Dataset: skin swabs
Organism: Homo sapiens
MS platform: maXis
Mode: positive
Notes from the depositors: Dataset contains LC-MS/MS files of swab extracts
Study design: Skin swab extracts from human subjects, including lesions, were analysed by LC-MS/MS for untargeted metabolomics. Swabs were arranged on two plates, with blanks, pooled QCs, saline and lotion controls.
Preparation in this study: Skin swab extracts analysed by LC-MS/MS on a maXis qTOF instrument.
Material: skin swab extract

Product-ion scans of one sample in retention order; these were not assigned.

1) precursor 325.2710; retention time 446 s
173.129 | 1; 241.189 | 1; 260.232 | 1; 285.323 | 1; 306.266 | 1; 307.113 | 1; 323.263 | 1; 325.272 | 100

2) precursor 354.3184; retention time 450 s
85.053 | 7; 99.055 | 9; 101.042 | 10; 117.077 | 8; 131.066 | 8; 150.098 | 7; 155.143 | 8; 169.143 | 7; 237.221 | 10; 313.289 | 8; 331.302 | 82; 332.303 | 27; 335.300 | 7; 354.317 | 100

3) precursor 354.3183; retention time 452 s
85.101 | 9; 99.051 | 10; 118.036 | 9; 147.083 | 13; 163.105 | 9; 167.166 | 12; 172.114 | 9; 263.233 | 8; 267.251 | 4; 313.296 | 6; 331.299 | 100; 332.305 | 27; 332.342 | 9; 354.320 | 83

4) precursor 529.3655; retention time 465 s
130.087 | 59; 133.085 | 96; 134.087 | 55; 135.104 | 60; 139.032 | 58; 177.114 | 94; 221.162 | 100; 254.148 | 58; 406.752 | 46; 409.331 | 81; 449.378 | 59; 497.843 | 47; 511.798 | 47; 526.850 | 55

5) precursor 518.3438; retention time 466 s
127.100 | 23; 133.109 | 100; 166.122 | 36; 188.122 | 24; 245.258 | 23; 253.251 | 26; 290.222 | 28; 311.312 | 44; 406.311 | 30; 474.473 | 26; 481.443 | 53; 507.439 | 30; 515.957 | 25; 516.445 | 82

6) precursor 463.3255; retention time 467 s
89.075 | 57; 102.085 | 22; 133.107 | 100; 166.118 | 33; 177.143 | 58; 221.175 | 16; 278.778 | 14; 300.279 | 17; 327.256 | 16; 333.251 | 18; 351.263 | 21; 366.328 | 16; 377.283 | 27; 437.312 | 46

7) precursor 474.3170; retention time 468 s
89.067 | 5; 98.983 | 5; 107.106 | 5; 111.113 | 5; 124.082 | 6; 127.078 | 6; 129.086 | 5; 133.086 | 7; 147.101 | 5; 161.116 | 8; 191.135 | 7; 219.165 | 5; 419.232 | 5; 474.321 | 100

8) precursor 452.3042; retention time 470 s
87.043 | 17; 133.084 | 27; 171.173 | 13; 173.044 | 11; 173.983 | 13; 203.145 | 10; 228.123 | 11; 331.236 | 13; 382.290 | 11; 391.360 | 21; 408.209 | 15; 414.288 | 11; 433.339 | 12; 452.303 | 100

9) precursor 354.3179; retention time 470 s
99.060 | 6; 103.056 | 6; 111.060 | 8; 113.135 | 6; 129.088 | 10; 131.091 | 7; 145.104 | 7; 184.209 | 6; 228.114 | 8; 313.295 | 13; 331.300 | 58; 332.309 | 8; 349.306 | 7; 354.319 | 100

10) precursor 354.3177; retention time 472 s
77.004 | 7; 89.043 | 9; 99.061 | 22; 113.078 | 22; 131.082 | 7; 149.080 | 7; 149.133 | 8; 226.105 | 8; 272.978 | 7; 293.263 | 8; 331.303 | 70; 332.312 | 15; 333.296 | 10; 354.316 | 100

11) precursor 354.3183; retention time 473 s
95.015 | 7; 97.046 | 9; 99.065 | 16; 113.077 | 22; 117.078 | 8; 131.088 | 21; 172.109 | 7; 229.991 | 7; 261.225 | 7; 313.298 | 10; 314.297 | 6; 331.302 | 75; 332.306 | 30; 354.317 | 100

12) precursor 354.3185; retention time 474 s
75.027 | 9; 99.063 | 12; 107.057 | 8; 127.091 | 7; 132.087 | 6; 195.210 | 7; 311.277 | 6; 313.170 | 7; 313.290 | 15; 331.303 | 69; 332.318 | 15; 333.307 | 10; 352.359 | 10; 354.318 | 100

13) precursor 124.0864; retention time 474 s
96.080 | 6; 124.086 | 100

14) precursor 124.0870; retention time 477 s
123.091 | 11; 123.965 | 3; 124.036 | 5; 124.086 | 100

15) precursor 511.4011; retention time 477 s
135.083 | 13; 193.121 | 41; 250.186 | 11; 251.171 | 11; 261.221 | 100; 262.226 | 22; 277.167 | 11; 319.263 | 36; 320.270 | 26; 361.200 | 12; 416.381 | 11; 508.580 | 17; 509.335 | 16; 511.401 | 22

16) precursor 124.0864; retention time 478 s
123.066 | 6; 123.089 | 12; 123.950 | 5; 124.086 | 100

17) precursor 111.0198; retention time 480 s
93.046 | 32; 98.858 | 5; 111.022 | 100

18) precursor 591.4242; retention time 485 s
97.099 | 3; 149.041 | 3; 221.162 | 3; 267.121 | 3; 403.354 | 3; 405.359 | 4; 469.064 | 4; 575.449 | 4; 586.411 | 4; 588.450 | 6; 589.422 | 6; 589.461 | 3; 589.877 | 3; 591.425 | 100

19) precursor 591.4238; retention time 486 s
133.085 | 2; 203.126 | 2; 228.116 | 3; 261.229 | 2; 288.141 | 2; 337.314 | 2; 403.351 | 2; 465.218 | 2; 505.313 | 2; 575.479 | 2; 588.457 | 4; 589.416 | 5; 589.463 | 2; 591.424 | 100

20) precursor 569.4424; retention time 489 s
193.116 | 11; 216.145 | 7; 251.177 | 7; 259.199 | 11; 261.218 | 100; 262.226 | 19; 263.232 | 8; 281.250 | 16; 309.203 | 14; 319.263 | 51; 525.414 | 7; 566.630 | 31; 567.640 | 15; 569.443 | 30

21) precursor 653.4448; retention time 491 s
89.061 | 98; 133.087 | 100; 177.119 | 34; 298.171 | 34; 336.254 | 39; 341.335 | 51; 421.244 | 67; 437.231 | 29; 650.747 | 31; 650.916 | 50; 650.967 | 34; 651.431 | 44; 651.911 | 46; 653.453 | 72

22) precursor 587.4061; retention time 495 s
89.065 | 49; 117.094 | 45; 133.086 | 98; 167.097 | 41; 177.112 | 90; 221.139 | 38; 232.128 | 75; 253.290 | 69; 254.139 | 100; 333.180 | 37; 333.215 | 29; 341.339 | 59; 377.213 | 32; 584.373 | 40

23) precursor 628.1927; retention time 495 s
193.123 | 45; 225.049 | 45; 299.061 | 61; 319.264 | 52; 320.260 | 41; 355.067 | 67; 371.102 | 82; 372.104 | 37; 373.097 | 53; 446.123 | 66; 598.400 | 91; 598.894 | 88; 626.417 | 100; 626.499 | 38

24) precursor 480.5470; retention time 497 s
123.051 | 4; 177.160 | 4; 233.230 | 3; 256.299 | 7; 257.298 | 4; 270.313 | 3; 274.028 | 2; 283.177 | 4; 285.025 | 2; 295.231 | 4; 439.356 | 2; 440.193 | 3; 444.202 | 2; 480.550 | 100

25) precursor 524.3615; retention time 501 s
117.090 | 7; 173.152 | 4; 174.152 | 4; 185.157 | 5; 377.267 | 5; 383.333 | 4; 445.651 | 7; 449.249 | 5; 506.435 | 5; 513.376 | 7; 521.591 | 6; 522.602 | 22; 522.663 | 6; 524.363 | 100

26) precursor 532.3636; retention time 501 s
127.156 | 55; 135.118 | 68; 176.151 | 74; 192.138 | 60; 195.083 | 58; 197.227 | 100; 207.100 | 67; 287.155 | 60; 317.069 | 77; 317.324 | 82; 413.170 | 64; 481.124 | 62; 529.400 | 57; 530.407 | 70

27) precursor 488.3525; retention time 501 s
81.036 | 44; 89.060 | 37; 102.067 | 32; 133.085 | 100; 155.182 | 28; 161.114 | 34; 178.116 | 44; 210.116 | 53; 351.708 | 31; 424.309 | 29; 436.814 | 32; 481.273 | 28; 485.850 | 46; 486.506 | 27

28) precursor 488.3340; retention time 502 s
97.097 | 4; 103.072 | 4; 107.964 | 4; 177.111 | 6; 197.210 | 4; 221.139 | 4; 339.250 | 5; 422.235 | 4; 472.275 | 4; 481.261 | 5; 482.280 | 4; 485.340 | 4; 485.855 | 8; 488.331 | 100

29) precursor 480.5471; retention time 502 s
99.117 | 3; 108.094 | 3; 133.089 | 4; 149.025 | 4; 151.093 | 4; 210.200 | 4; 217.099 | 3; 270.312 | 3; 317.147 | 3; 326.377 | 3; 438.734 | 3; 443.306 | 3; 461.401 | 4; 480.550 | 100

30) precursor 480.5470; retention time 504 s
108.099 | 3; 228.117 | 2; 270.316 | 4; 279.237 | 4; 284.321 | 2; 333.285 | 3; 346.836 | 3; 377.334 | 4; 413.758 | 3; 425.377 | 4; 441.128 | 3; 462.346 | 3; 478.399 | 2; 480.548 | 100

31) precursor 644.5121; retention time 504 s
118.096 | 58; 147.098 | 70; 228.141 | 71; 247.044 | 53; 259.149 | 54; 261.220 | 82; 344.737 | 58; 422.908 | 78; 435.374 | 51; 491.324 | 54; 589.425 | 65; 641.362 | 58; 642.429 | 73; 644.504 | 100

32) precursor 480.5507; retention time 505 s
133.082 | 3; 191.124 | 2; 228.268 | 2; 273.094 | 3; 276.156 | 3; 289.162 | 2; 298.346 | 2; 299.302 | 2; 309.109 | 1; 337.980 | 2; 375.245 | 2; 417.229 | 2; 461.283 | 2; 480.550 | 100

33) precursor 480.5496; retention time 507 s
153.051 | 3; 214.263 | 3; 228.105 | 2; 228.129 | 3; 229.273 | 3; 242.864 | 2; 298.357 | 3; 320.013 | 3; 418.142 | 3; 433.826 | 2; 436.399 | 2; 446.851 | 2; 478.529 | 3; 480.550 | 100

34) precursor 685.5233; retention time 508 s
85.103 | 17; 99.115 | 17; 131.106 | 17; 140.066 | 16; 193.124 | 23; 201.214 | 15; 251.158 | 19; 257.184 | 16; 261.220 | 100; 319.262 | 81; 376.198 | 16; 378.304 | 15; 683.443 | 19; 683.584 | 16

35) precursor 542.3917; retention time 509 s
81.028 | 24; 101.095 | 30; 115.109 | 98; 117.090 | 57; 173.154 | 100; 185.134 | 16; 214.153 | 29; 231.192 | 29; 301.231 | 13; 347.279 | 31; 429.281 | 20; 487.321 | 14; 540.395 | 13; 540.846 | 14

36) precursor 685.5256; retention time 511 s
115.075 | 8; 117.090 | 7; 128.147 | 9; 133.085 | 8; 135.081 | 10; 177.125 | 10; 261.221 | 100; 262.226 | 19; 301.248 | 8; 309.211 | 12; 319.264 | 38; 377.302 | 12; 493.386 | 8; 551.425 | 7

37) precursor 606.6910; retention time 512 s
117.095 | 1; 131.109 | 1; 174.087 | 1; 221.144 | 1; 228.131 | 1; 230.867 | 1; 257.163 | 1; 298.342 | 2; 299.357 | 2; 354.402 | 3; 603.466 | 3; 604.415 | 9; 604.914 | 8; 606.689 | 100

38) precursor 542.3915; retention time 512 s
81.031 | 23; 115.110 | 100; 117.089 | 39; 173.154 | 96; 175.132 | 26; 203.165 | 15; 214.159 | 38; 231.196 | 69; 233.174 | 16; 243.178 | 14; 289.231 | 18; 371.244 | 15; 429.280 | 17; 539.591 | 16

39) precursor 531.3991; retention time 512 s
97.062 | 19; 101.102 | 22; 115.110 | 100; 117.091 | 59; 154.068 | 26; 170.156 | 20; 175.129 | 38; 233.177 | 40; 251.165 | 21; 282.098 | 24; 349.261 | 44; 407.301 | 20; 490.862 | 20; 529.397 | 26

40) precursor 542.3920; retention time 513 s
115.113 | 38; 117.092 | 23; 173.152 | 100; 190.151 | 30; 214.154 | 50; 231.194 | 70; 233.107 | 23; 272.189 | 30; 273.180 | 29; 347.288 | 58; 456.062 | 24; 485.344 | 29; 539.584 | 59; 540.359 | 36

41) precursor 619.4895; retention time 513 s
199.202 | 4; 228.116 | 6; 265.026 | 5; 267.941 | 4; 272.203 | 5; 337.234 | 5; 339.249 | 26; 340.260 | 7; 359.211 | 5; 451.330 | 8; 475.993 | 6; 499.182 | 4; 617.469 | 12; 619.490 | 100

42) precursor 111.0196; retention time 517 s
110.071 | 100; 111.074 | 58; 111.089 | 73

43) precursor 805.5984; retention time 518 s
160.106 | 5; 173.178 | 8; 175.135 | 4; 184.068 | 9; 228.118 | 10; 331.267 | 5; 738.484 | 5; 782.707 | 5; 801.534 | 6; 801.602 | 8; 802.043 | 8; 802.555 | 5; 803.095 | 7; 805.600 | 100

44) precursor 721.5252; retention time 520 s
186.088 | 2; 271.154 | 2; 331.215 | 2; 603.398 | 2; 635.426 | 3; 641.770 | 2; 661.468 | 2; 667.450 | 3; 705.482 | 2; 718.809 | 2; 719.478 | 3; 719.524 | 4; 719.653 | 2; 721.521 | 100

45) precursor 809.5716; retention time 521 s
149.022 | 4; 205.138 | 6; 217.172 | 4; 355.229 | 4; 435.111 | 4; 507.337 | 4; 529.352 | 4; 728.503 | 4; 729.007 | 6; 791.986 | 4; 805.611 | 4; 806.614 | 10; 807.619 | 4; 809.573 | 100

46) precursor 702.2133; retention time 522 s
207.030 | 22; 223.065 | 64; 266.998 | 27; 281.053 | 18; 315.089 | 19; 355.071 | 73; 359.019 | 24; 371.103 | 100; 373.100 | 20; 374.102 | 19; 429.083 | 29; 430.091 | 23; 445.128 | 25; 446.125 | 27

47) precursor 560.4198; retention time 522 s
101.094 | 19; 115.077 | 15; 115.111 | 36; 117.092 | 100; 159.139 | 14; 173.152 | 83; 174.156 | 14; 175.134 | 47; 228.121 | 13; 231.195 | 14; 233.177 | 42; 291.214 | 13; 349.265 | 21; 367.276 | 14

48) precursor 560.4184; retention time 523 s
115.112 | 99; 117.068 | 15; 117.091 | 100; 158.117 | 14; 173.156 | 90; 175.131 | 29; 228.121 | 32; 231.199 | 17; 233.170 | 85; 261.219 | 17; 291.221 | 34; 337.759 | 14; 349.258 | 15; 557.890 | 15

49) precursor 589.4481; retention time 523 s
89.061 | 7; 117.092 | 5; 145.124 | 4; 175.132 | 7; 199.092 | 5; 228.108 | 5; 288.945 | 7; 551.415 | 4; 568.343 | 6; 576.814 | 6; 586.710 | 7; 587.486 | 5; 587.556 | 22; 589.443 | 100

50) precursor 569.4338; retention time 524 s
101.095 | 30; 115.110 | 27; 117.089 | 41; 173.154 | 100; 214.155 | 23; 227.200 | 11; 228.120 | 17; 231.194 | 26; 347.276 | 28; 429.278 | 14; 487.321 | 11; 545.372 | 12; 566.559 | 31; 566.629 | 18

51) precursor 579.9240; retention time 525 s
115.111 | 96; 175.150 | 58; 217.142 | 70; 243.170 | 78; 272.201 | 97; 272.697 | 100; 276.068 | 63; 317.190 | 65; 441.345 | 75; 560.494 | 68; 577.380 | 96; 577.441 | 79; 577.495 | 84; 577.873 | 85

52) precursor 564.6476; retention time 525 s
99.121 | 8; 115.113 | 7; 117.091 | 13; 173.081 | 7; 228.122 | 28; 272.190 | 11; 281.300 | 10; 282.288 | 23; 283.279 | 8; 299.304 | 10; 310.308 | 50; 321.227 | 8; 485.403 | 7; 564.646 | 100

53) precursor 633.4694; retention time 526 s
177.113 | 3; 189.121 | 5; 228.108 | 4; 246.229 | 4; 264.031 | 4; 298.345 | 6; 387.246 | 4; 461.009 | 5; 485.244 | 3; 541.467 | 3; 557.407 | 5; 607.998 | 3; 616.528 | 4; 633.467 | 100

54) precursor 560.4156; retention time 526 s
133.088 | 50; 155.063 | 39; 167.037 | 36; 175.131 | 86; 204.023 | 40; 226.266 | 41; 233.179 | 100; 277.000 | 37; 389.384 | 39; 470.370 | 41; 543.482 | 50; 545.492 | 44; 557.028 | 37; 557.430 | 46

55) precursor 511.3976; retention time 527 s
110.107 | 11; 181.930 | 9; 228.117 | 12; 270.309 | 13; 271.265 | 9; 284.817 | 21; 369.203 | 10; 408.798 | 14; 508.579 | 55; 508.663 | 11; 509.554 | 14; 509.579 | 29; 509.622 | 11; 511.396 | 100

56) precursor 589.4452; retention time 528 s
101.105 | 25; 103.086 | 28; 117.089 | 85; 175.131 | 100; 261.206 | 24; 270.318 | 25; 335.225 | 25; 420.886 | 28; 448.848 | 24; 490.298 | 32; 524.861 | 35; 587.368 | 25; 587.492 | 31; 587.548 | 76

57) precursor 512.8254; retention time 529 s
184.889 | 87; 226.222 | 88; 228.109 | 100; 230.138 | 77; 270.310 | 73; 271.257 | 73; 274.803 | 77; 288.264 | 58; 430.778 | 60; 444.806 | 56; 449.849 | 53; 451.085 | 52; 472.099 | 54; 506.319 | 61

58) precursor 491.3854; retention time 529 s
81.065 | 37; 95.081 | 34; 98.984 | 29; 133.081 | 26; 267.269 | 100; 270.321 | 36; 282.825 | 52; 286.085 | 86; 365.234 | 41; 446.032 | 27; 471.791 | 42; 475.383 | 36; 487.811 | 47; 489.114 | 25

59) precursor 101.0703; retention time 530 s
100.081 | 12; 101.072 | 100; 101.515 | 5

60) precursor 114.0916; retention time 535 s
101.507 | 16; 114.090 | 100
